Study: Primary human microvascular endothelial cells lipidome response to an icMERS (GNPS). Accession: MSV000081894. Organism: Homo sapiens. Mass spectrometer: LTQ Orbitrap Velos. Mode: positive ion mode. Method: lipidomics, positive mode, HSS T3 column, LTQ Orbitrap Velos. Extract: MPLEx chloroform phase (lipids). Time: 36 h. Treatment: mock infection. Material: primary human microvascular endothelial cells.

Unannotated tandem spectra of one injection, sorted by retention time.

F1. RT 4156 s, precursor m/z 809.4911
high [over 30%]: 417.478,435.431 | mid [10 to 30%]: 339.981,749.679,790.875,791.876,792.740 | low [up to 10%]: 184.151,750.621,773.866

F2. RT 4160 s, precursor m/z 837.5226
high [over 30%]: 445.508,463.527 | mid [10 to 30%]: 340.025 | low [up to 10%]: 319.321,446.506,462.869,464.503,791.663,820.023,820.651

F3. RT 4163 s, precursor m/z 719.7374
high [over 30%]: 701.769,702.804 | mid [10 to 30%]: 184.099,663.749,683.849 | low [up to 10%]: 578.589,659.891,661.758,684.732,685.974

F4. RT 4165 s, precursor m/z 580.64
high [over 30%]: 580.639 | mid [10 to 30%]: 300.327 | low [up to 10%]: 268.301,282.316,296.332,324.363,325.366,352.395,561.618,562.630

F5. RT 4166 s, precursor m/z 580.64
high [over 30%]: 561.761,562.749,563.727 | low [up to 10%]: 310.352,534.633

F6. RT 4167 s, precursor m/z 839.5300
high [over 30%]: 445.538,446.497,447.548,463.465,464.494,465.524,822.371 | mid [10 to 30%]: 340.094 | low [up to 10%]: 341.070,342.093

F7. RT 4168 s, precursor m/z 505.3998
high [over 30%]: 487.484 | mid [10 to 30%]: 194.107,267.292,376.186,469.454 | low [up to 10%]: 281.186,333.410,351.674,375.365,446.476

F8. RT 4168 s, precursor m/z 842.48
high [over 30%]: 549.523,825.768 | mid [10 to 30%]: 521.520,543.459,569.491,571.460,577.519,597.611,823.824,824.995

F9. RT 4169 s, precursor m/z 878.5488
high [over 30%]: 579.682,595.528,596.555,597.635,598.575,859.897,860.951 | mid [10 to 30%]: 184.136,493.579,599.702

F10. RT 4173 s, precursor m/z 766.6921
high [over 30%]: 467.435,493.476,495.480,521.493 | mid [10 to 30%]: 509.470,523.490,549.500,577.560,749.602 | low [up to 10%]: 507.468

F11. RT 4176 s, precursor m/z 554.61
high [over 30%]: 535.768 | low [up to 10%]: 536.742

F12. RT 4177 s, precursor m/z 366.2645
high [over 30%]: 197.060 | mid [10 to 30%]: 366.263 | low [up to 10%]: 90.026,240.237,253.892,321.299

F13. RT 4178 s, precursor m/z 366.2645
high [over 30%]: 309.055,348.329,349.377 | mid [10 to 30%]: 97.096,226.250,240.262,268.299,282.231,307.162,340.090

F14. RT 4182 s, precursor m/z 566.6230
high [over 30%]: 548.702,549.652 | mid [10 to 30%]: 296.366

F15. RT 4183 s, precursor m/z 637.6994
high [over 30%]: 637.703 | mid [10 to 30%]: 259.206,591.627 | low [up to 10%]: 301.331,324.363,325.367,352.394,353.397,618.692,619.698

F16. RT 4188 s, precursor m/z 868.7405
high [over 30%]: 549.584,851.842 | mid [10 to 30%]: 595.557,597.575 | low [up to 10%]: 267.206,285.251,547.592,569.560,623.584,833.832

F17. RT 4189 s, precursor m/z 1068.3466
high [over 30%]: 149.045,221.085,225.043,239.095,281.051,299.062 | mid [10 to 30%]: 207.033,295.103,355.071 | low [up to 10%]: 147.066

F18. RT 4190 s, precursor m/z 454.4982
high [over 30%]: 216.233,282.316,284.332,300.327 | low [up to 10%]: 198.222,254.286,268.301,383.408,410.473,454.499

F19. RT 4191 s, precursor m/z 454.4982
high [over 30%]: 216.244,282.346,283.317,284.344,300.375 | low [up to 10%]: 244.288,399.215,410.499,436.359,437.423

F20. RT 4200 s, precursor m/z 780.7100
high [over 30%]: 509.496,521.521,535.497 | mid [10 to 30%]: 481.470,495.488,507.500,523.499,537.515,549.511 | low [up to 10%]: 763.757

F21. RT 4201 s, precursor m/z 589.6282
high [over 30%]: 571.641 | mid [10 to 30%]: 151.192,193.142,379.390,421.406,435.435,449.453,463.499,477.471,519.568

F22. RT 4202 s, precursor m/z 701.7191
high [over 30%]: 683.708 | mid [10 to 30%]: 701.712 | low [up to 10%]: 309.244,323.296,351.297,365.295,407.355,421.436,449.437,665.778

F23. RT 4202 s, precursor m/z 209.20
high [over 30%]: 149.078,167.049,191.105 | low [up to 10%]: 139.175,168.127,190.057

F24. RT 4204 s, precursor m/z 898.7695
high [over 30%]: 600.600,601.553,881.856 | mid [10 to 30%]: 467.447,551.588,599.596,722.715,880.952 | low [up to 10%]: 465.417,863.875

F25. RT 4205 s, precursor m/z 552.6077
high [over 30%]: 534.696,535.679 | low [up to 10%]: 300.367,492.662

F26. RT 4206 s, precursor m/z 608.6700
high [over 30%]: 370.400,590.911,591.717 | mid [10 to 30%]: 300.364,356.427 | low [up to 10%]: 139.119,296.334,357.435,576.663,590.172

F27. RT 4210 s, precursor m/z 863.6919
high [over 30%]: 197.061,667.716,831.793,845.886 | mid [10 to 30%]: 611.570,653.702,679.774,781.770,807.837,832.846

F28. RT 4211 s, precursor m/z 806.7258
high [over 30%]: 535.541 | mid [10 to 30%]: 507.522,521.547,547.550,549.541,561.553,563.573 | low [up to 10%]: 509.543,533.603,789.831

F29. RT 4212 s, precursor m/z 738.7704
high [over 30%]: 115.075 | mid [10 to 30%]: 95.085,97.065,97.101,109.101,111.117,123.117 | low [up to 10%]: 121.101,125.133,137.133

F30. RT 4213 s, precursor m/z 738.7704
high [over 30%]: 673.758,703.815,720.845,721.746 | mid [10 to 30%]: 378.391,439.393,467.522,521.531,655.812,685.788

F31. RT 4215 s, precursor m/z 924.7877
high [over 30%]: 467.408,493.426,509.388,577.579,737.610 | mid [10 to 30%]: 439.435,483.356,653.600,765.750,766.735

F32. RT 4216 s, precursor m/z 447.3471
high [over 30%]: 141.124,289.155,307.196 | mid [10 to 30%]: 99.117 | low [up to 10%]: 83.114,149.090,167.090,287.972

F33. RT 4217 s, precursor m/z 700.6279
high [over 30%]: 104.999,109.102,121.102,123.117,143.016,178.185,256.272,301.168,395.229,593.652

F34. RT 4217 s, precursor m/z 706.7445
high [over 30%]: 706.749 | mid [10 to 30%]: 184.074 | low [up to 10%]: 453.302,622.687,705.220

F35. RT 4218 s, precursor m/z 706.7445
high [over 30%]: 671.776 | mid [10 to 30%]: 653.753,688.842,689.777 | low [up to 10%]: 184.088,622.841,632.804

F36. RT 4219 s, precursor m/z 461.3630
high [over 30%]: 99.114,141.137,155.134,289.108,303.188,307.221,321.311 | mid [10 to 30%]: 149.121,443.474 | low [up to 10%]: 83.118

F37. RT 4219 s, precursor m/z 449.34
high [over 30%]: 141.124,142.142,290.218,291.178,309.322,431.398 | mid [10 to 30%]: 99.136,143.171,289.244,308.218

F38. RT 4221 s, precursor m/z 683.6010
high [over 30%]: 115.021,143.016 | mid [10 to 30%]: 552.609 | low [up to 10%]: 105.000,132.139,133.032,161.027,201.128,202.131

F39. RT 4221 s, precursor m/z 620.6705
high [over 30%]: 620.672 | mid [10 to 30%]: 340.358 | low [up to 10%]: 284.296,284.331,312.327

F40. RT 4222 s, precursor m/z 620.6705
high [over 30%]: 284.319,340.414 | mid [10 to 30%]: 312.378,602.743,603.793 | low [up to 10%]: 354.433

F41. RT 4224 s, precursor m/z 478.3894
high [over 30%]: 433.372,460.408,461.264 | mid [10 to 30%]: 167.961,296.320,459.510 | low [up to 10%]: 354.416,382.389,442.468,447.346

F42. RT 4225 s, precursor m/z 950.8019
high [over 30%]: 493.399,509.401,580.705,603.591,763.732,791.779 | mid [10 to 30%]: 465.402,605.575,679.587,792.748

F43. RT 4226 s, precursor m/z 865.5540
high [over 30%]: 473.507,491.523 | mid [10 to 30%]: 339.983 | low [up to 10%]: 375.396,389.444,403.434,490.334,846.624,847.740,848.558

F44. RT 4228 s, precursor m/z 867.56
high [over 30%]: 475.581,491.593,492.591,850.019 | mid [10 to 30%]: 339.920,341.036,342.064,850.814 | low [up to 10%]: 389.400,809.900

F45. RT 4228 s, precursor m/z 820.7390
high [over 30%]: 521.513,549.514,575.550 | mid [10 to 30%]: 547.653,803.755 | low [up to 10%]: 535.544,550.192,563.558,577.555,603.585

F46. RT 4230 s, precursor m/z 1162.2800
high [over 30%]: 581.176,581.847,582.570 | low [up to 10%]: 563.803,583.577

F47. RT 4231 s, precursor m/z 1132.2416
high [over 30%]: 552.610,553.613,580.641,581.644 | mid [10 to 30%]: 296.332,554.616,582.647 | low [up to 10%]: 297.335,324.364,562.631

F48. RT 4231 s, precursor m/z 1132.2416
high [over 30%]: 552.742,553.555,580.781,581.537 | low [up to 10%]: 534.721,554.574,562.682,582.557

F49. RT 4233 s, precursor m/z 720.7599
high [over 30%]: 685.788,702.971,703.775 | low [up to 10%]: 184.035,283.240,297.239,311.368,367.366,464.510,702.024

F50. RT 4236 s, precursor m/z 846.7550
high [over 30%]: 547.569,575.596 | mid [10 to 30%]: 549.583,601.625,829.885 | low [up to 10%]: 573.689,576.296,577.595,603.639,811.836

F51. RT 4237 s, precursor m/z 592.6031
high [over 30%]: 270.280,298.311,326.342,354.374 | mid [10 to 30%]: 310.348,338.379 | low [up to 10%]: 95.086,109.101,282.316,382.405

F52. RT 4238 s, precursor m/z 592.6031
high [over 30%]: 270.279,298.307,326.355,354.396 | mid [10 to 30%]: 310.376,336.393,338.384,382.418 | low [up to 10%]: 364.385,574.653

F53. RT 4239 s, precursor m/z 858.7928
high [over 30%]: 184.039,561.510,573.535,587.542,601.546,840.953,841.854 | mid [10 to 30%]: 535.470,559.496,563.549

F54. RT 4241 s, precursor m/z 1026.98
high [over 30%]: 967.038,1009.148,1009.980 | mid [10 to 30%]: 652.680,677.791,679.767,699.640,981.228,991.184,992.161

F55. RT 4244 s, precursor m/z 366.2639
high [over 30%]: 197.060 | mid [10 to 30%]: 366.267 | low [up to 10%]: 195.244,209.882,255.240,321.297,330.269,349.891

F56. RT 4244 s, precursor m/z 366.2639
high [over 30%]: 179.221,308.151,309.021,340.305,348.310 | mid [10 to 30%]: 212.213,226.234,292.275,307.262,320.205

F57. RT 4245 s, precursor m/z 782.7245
high [over 30%]: 509.500,523.522,537.512 | mid [10 to 30%]: 495.487,551.541 | low [up to 10%]: 481.450,538.203,565.552,763.838,764.849

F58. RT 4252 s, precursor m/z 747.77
high [over 30%]: 729.861,730.925 | mid [10 to 30%]: 606.612,711.862 | low [up to 10%]: 184.174,687.901,691.761,712.939,715.986,719.849

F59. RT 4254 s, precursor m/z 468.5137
high [over 30%]: 338.379,340.394,356.389,468.514 | mid [10 to 30%]: 412.452 | low [up to 10%]: 272.295,282.316,339.386,394.442,424.489

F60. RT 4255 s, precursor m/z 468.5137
high [over 30%]: 412.499 | mid [10 to 30%]: 282.335 | low [up to 10%]: 114.130,255.299,329.352,341.312,357.424,413.236,450.492,451.524

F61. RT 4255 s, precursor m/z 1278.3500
high [over 30%]: 281.003,341.065,355.021,356.057,429.051,430.051,431.050,503.187,504.124 | mid [10 to 30%]: 505.145

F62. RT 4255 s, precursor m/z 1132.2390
high [over 30%]: 296.332,552.609,553.612,580.641,581.644 | mid [10 to 30%]: 297.335,324.363 | low [up to 10%]: 534.599,562.630,582.647

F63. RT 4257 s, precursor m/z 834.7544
high [over 30%]: 535.534,549.534,563.585 | mid [10 to 30%]: 561.594,575.596,577.606,589.610,817.893 | low [up to 10%]: 537.536,547.563

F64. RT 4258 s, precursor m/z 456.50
high [over 30%]: 301.330,302.333 | mid [10 to 30%]: 300.327 | low [up to 10%]: 154.805,207.820,221.117,312.114,340.383,404.282,456.499

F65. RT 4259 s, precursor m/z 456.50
high [over 30%]: 301.404,302.364 | mid [10 to 30%]: 300.399

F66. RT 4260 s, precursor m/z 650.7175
high [over 30%]: 633.785 | mid [10 to 30%]: 632.930 | low [up to 10%]: 139.114,153.155,295.286,323.373,328.386,368.405,370.425,631.907

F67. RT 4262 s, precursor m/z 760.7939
high [over 30%]: 743.944,744.852 | mid [10 to 30%]: 184.079,725.840,726.877 | low [up to 10%]: 185.032,509.422,708.863,729.935,742.999

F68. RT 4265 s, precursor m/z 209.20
high [over 30%]: 149.066,167.017,191.014 | mid [10 to 30%]: 139.166 | low [up to 10%]: 100.133,153.172,166.039,167.970

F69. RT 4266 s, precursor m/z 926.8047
high [over 30%]: 467.451,495.465,579.626,909.940 | mid [10 to 30%]: 483.425,511.486,551.609,655.669,739.813,909.003

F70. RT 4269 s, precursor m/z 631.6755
high [over 30%]: 613.744 | mid [10 to 30%]: 151.167,435.455,477.563,547.702,614.694 | low [up to 10%]: 379.399,393.459,421.482,519.668

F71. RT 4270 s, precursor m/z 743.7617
high [over 30%]: 725.797 | mid [10 to 30%]: 707.829 | low [up to 10%]: 323.339,337.276,365.310,393.334,407.428,491.469,687.810,697.823

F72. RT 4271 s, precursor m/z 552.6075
high [over 30%]: 534.691,535.672 | low [up to 10%]: 297.366

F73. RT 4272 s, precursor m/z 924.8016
high [over 30%]: 625.612,907.866 | mid [10 to 30%]: 575.613,577.578,603.612,651.629,653.650 | low [up to 10%]: 601.614,631.660,889.895

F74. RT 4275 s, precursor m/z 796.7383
high [over 30%]: 523.525,551.546 | mid [10 to 30%]: 537.507 | low [up to 10%]: 495.536,509.606,524.301,565.586,579.571

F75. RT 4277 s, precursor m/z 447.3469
high [over 30%]: 141.123,289.102,307.146 | mid [10 to 30%]: 99.086 | low [up to 10%]: 149.142,167.063,307.787

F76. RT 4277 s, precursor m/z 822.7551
high [over 30%]: 523.561,549.579,551.593,577.608 | mid [10 to 30%]: 495.528,805.863 | low [up to 10%]: 521.558,535.552,537.574,563.552

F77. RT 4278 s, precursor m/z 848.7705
high [over 30%]: 549.517,575.596,577.533,603.592 | mid [10 to 30%]: 521.517,831.770 | low [up to 10%]: 551.500,563.541,576.390,813.876

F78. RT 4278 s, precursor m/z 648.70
high [over 30%]: 648.703 | mid [10 to 30%]: 340.358 | low [up to 10%]: 312.327,341.362,354.374

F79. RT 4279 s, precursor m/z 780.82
high [over 30%]: 392.438,509.501,715.837,727.978,745.900,762.897,763.915 | mid [10 to 30%]: 521.605,523.639,639.701

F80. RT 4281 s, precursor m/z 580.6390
high [over 30%]: 562.772,563.732 | mid [10 to 30%]: 296.388,324.444,352.494 | low [up to 10%]: 268.359

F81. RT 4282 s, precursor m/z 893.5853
high [over 30%]: 501.591 | mid [10 to 30%]: 340.040,876.000 | low [up to 10%]: 347.409,518.777,580.772,637.816,858.915,874.974,876.833

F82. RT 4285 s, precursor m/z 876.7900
high [over 30%]: 576.671,577.615,578.614,579.610,602.727,603.662,604.651,605.636,859.935 | mid [10 to 30%]: 575.709

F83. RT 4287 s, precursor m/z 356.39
high [over 30%]: 97.136,197.131,210.188,267.089,268.190,275.874,282.201,290.760,298.260,340.280

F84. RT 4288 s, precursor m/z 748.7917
high [over 30%]: 714.758 | mid [10 to 30%]: 696.784,732.795 | low [up to 10%]: 167.191,465.561,656.785,675.796,731.008,731.859

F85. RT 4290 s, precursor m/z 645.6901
high [over 30%]: 627.729 | mid [10 to 30%]: 435.532,449.475,463.510,505.545,519.536,547.649,561.609,575.670,589.695

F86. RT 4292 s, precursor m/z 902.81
high [over 30%]: 602.663,603.640,604.643,605.622,885.935 | mid [10 to 30%]: 601.680,867.857 | low [up to 10%]: 600.805,631.728,884.935

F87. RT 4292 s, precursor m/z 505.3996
high [over 30%]: 487.484 | mid [10 to 30%]: 169.038,249.210,268.925,323.282,349.261,421.667,464.250,488.453 | low [up to 10%]: 447.433

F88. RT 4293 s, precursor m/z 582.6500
high [over 30%]: 563.771 | mid [10 to 30%]: 564.746

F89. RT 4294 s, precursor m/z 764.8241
high [over 30%]: 729.925,746.922,747.906 | mid [10 to 30%]: 711.877 | low [up to 10%]: 493.696,579.709,623.645,688.833,689.834,728.983

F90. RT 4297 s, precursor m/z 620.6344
high [over 30%]: 298.311,354.374 | mid [10 to 30%]: 326.342,338.379,382.405 | low [up to 10%]: 95.085,109.101,282.316,308.332,364.395

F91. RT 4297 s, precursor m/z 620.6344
high [over 30%]: 298.338,354.412,382.428 | mid [10 to 30%]: 326.383,338.386,364.404 | low [up to 10%]: 282.337,308.369,336.410,602.691

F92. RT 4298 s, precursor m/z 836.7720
high [over 30%]: 537.531,549.504,563.544,565.529,577.554 | mid [10 to 30%]: 551.541,591.569,819.928 | low [up to 10%]: 509.480,535.557

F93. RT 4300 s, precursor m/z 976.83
high [over 30%]: 629.660,631.670,959.937 | mid [10 to 30%]: 625.596,627.674,653.663,655.680,677.636 | low [up to 10%]: 657.718,703.710

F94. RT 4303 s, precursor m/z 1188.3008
high [over 30%]: 580.807,608.871 | mid [10 to 30%]: 581.637,609.673 | low [up to 10%]: 562.778,590.814,594.780

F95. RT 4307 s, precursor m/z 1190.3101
high [over 30%]: 580.799,581.733,582.673,608.854,609.762,610.675 | low [up to 10%]: 563.738

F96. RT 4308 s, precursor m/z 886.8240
high [over 30%]: 565.551,868.941,869.875 | mid [10 to 30%]: 551.586,563.455,589.551,601.643 | low [up to 10%]: 587.610,826.918,851.926

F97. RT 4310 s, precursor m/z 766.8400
high [over 30%]: 748.943 | mid [10 to 30%]: 730.905,731.876,749.892 | low [up to 10%]: 493.537,608.793,625.714,711.731,713.944,747.809

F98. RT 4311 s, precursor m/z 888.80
high [over 30%]: 589.543,603.544,871.785 | mid [10 to 30%]: 575.533,591.536,601.541,615.581,617.559 | low [up to 10%]: 563.498,577.530

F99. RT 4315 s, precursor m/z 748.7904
high [over 30%]: 713.870 | mid [10 to 30%]: 695.807,730.818,731.831 | low [up to 10%]: 167.149,184.147,191.093,655.911,674.830,712.971

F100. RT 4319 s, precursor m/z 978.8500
high [over 30%]: 679.602,961.876 | mid [10 to 30%]: 603.582,629.618,631.632,651.573,653.609 | low [up to 10%]: 608.734,609.726,943.880

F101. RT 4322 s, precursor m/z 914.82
high [over 30%]: 577.610,615.647,641.659,897.964 | mid [10 to 30%]: 591.627,601.616,603.642,617.658,629.648,879.934

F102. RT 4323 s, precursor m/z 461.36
high [over 30%]: 141.133,155.119,289.110,303.201,307.174,321.179 | mid [10 to 30%]: 149.052 | low [up to 10%]: 83.045,113.084,443.374

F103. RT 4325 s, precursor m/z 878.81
high [over 30%]: 577.703,578.668,579.591,604.641,605.615 | mid [10 to 30%]: 603.656,861.904 | low [up to 10%]: 550.565,606.621,607.610

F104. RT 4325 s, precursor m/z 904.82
high [over 30%]: 604.613,605.545 | mid [10 to 30%]: 603.619,887.860 | low [up to 10%]: 576.541,577.600,631.594,632.601,633.682,886.945

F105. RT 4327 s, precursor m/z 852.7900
high [over 30%]: 552.638,553.572,578.674,579.593 | mid [10 to 30%]: 551.622,577.663,607.629,835.758 | low [up to 10%]: 550.582,606.642

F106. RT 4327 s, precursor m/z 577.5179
high [over 30%]: 95.086,577.521 | mid [10 to 30%]: 97.101,109.101,121.102,123.117,135.117,239.238,265.253 | low [up to 10%]: 247.243

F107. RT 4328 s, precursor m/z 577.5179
high [over 30%]: 239.245,265.256 | mid [10 to 30%]: 135.123,247.235,313.284,321.273,503.535 | low [up to 10%]: 137.130,149.130,165.185

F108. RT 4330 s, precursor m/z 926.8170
high [over 30%]: 605.641,909.923 | mid [10 to 30%]: 577.616,579.651,625.612,627.608 | low [up to 10%]: 287.252,603.653,653.670,891.868

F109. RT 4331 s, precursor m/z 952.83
high [over 30%]: 605.647,631.706,633.681,935.927 | mid [10 to 30%]: 603.659,625.648,629.687,651.661,653.641,679.682

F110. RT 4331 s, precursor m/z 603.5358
high [over 30%]: 95.086,97.101,109.101,121.101,135.117,265.253,603.536 | mid [10 to 30%]: 123.117,149.133,247.243

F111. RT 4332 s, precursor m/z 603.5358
high [over 30%]: 265.248,339.337 | mid [10 to 30%]: 135.120,247.250,321.323,529.533 | low [up to 10%]: 149.150,163.176,547.670,585.665

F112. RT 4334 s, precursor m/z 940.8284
high [over 30%]: 639.600,641.642,923.933 | mid [10 to 30%]: 591.610,603.611,617.633,627.608,647.672,905.880,923.318

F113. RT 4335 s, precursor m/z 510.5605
high [over 30%]: 272.295,356.389 | mid [10 to 30%]: 338.379,340.394,510.561 | low [up to 10%]: 254.285,282.316,300.327,339.387,454.500

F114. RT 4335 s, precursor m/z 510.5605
high [over 30%]: 272.322 | mid [10 to 30%]: 356.429 | low [up to 10%]: 272.951,282.338,300.322,339.398

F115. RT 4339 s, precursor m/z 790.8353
high [over 30%]: 755.938 | mid [10 to 30%]: 605.661,737.897,773.959 | low [up to 10%]: 633.682,697.724,716.916,754.390,772.041,773.076

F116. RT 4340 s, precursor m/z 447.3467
high [over 30%]: 141.158,289.210,307.207 | mid [10 to 30%]: 148.985 | low [up to 10%]: 139.994,287.023

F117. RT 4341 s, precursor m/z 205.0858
high [over 30%]: 109.045,109.983,124.832,130.943,171.977

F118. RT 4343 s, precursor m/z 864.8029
high [over 30%]: 565.538,577.544,591.584 | mid [10 to 30%]: 537.529,551.561,563.571,579.538,593.562,605.576,847.842
